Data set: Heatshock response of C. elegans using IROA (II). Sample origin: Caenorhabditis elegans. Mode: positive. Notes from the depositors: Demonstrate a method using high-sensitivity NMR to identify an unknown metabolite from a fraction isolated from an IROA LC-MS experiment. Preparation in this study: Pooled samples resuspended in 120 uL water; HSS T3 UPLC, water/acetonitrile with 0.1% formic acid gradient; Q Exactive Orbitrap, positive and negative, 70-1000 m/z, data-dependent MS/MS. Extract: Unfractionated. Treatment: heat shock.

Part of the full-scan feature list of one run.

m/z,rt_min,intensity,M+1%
209.1381,7.48,6.0e6,-
204.1214,7.48,6.0e6,-
215.1582,7.48,5.5e6,-
232.9896,7.48,2.2e6,-
207.1315,7.48,2.2e6,-
112.0180,7.48,2.0e6,-
205.1247,7.48,1.7e6,-
214.1549,7.48,4.0e6,-
111.0203,7.50,4.9e6,-
109.0225,7.52,2.3e6,-
412.1649,7.53,7.1e6,-
413.1683,7.53,6.3e6,39
428.2188,7.53,4.4e6,-
429.2223,7.53,3.3e6,-
427.2155,7.53,3.0e6,-
426.2119,7.53,1.7e6,-
291.1296,7.54,3.9e6,23
110.5217,7.55,2.9e6,-
242.1750,7.56,1.8e7,13
264.1570,7.56,1.1e7,15
138.0914,7.56,2.3e6,10
83.0604,7.57,1.6e7,-
199.1330,7.57,5.7e6,10
216.1595,7.57,2.8e6,10
181.1224,7.57,2.4e6,9
139.0180,7.57,2.2e6,-
243.1592,7.57,1.9e6,-
94.0452,7.57,1.9e6,-
81.5205,7.61,4.0e6,-
110.5218,7.61,2.8e6,-
296.1832,7.64,9.8e6,15
258.2064,7.64,2.8e6,-
222.1465,7.64,1.1e7,11
183.1381,7.64,2.9e6,12
280.1883,7.64,2.6e6,-
384.2956,7.64,2.2e6,22
201.1487,7.64,1.7e6,-
184.1697,7.64,1.6e6,13
127.1118,7.66,3.8e6,8
274.2013,7.66,2.0e6,14
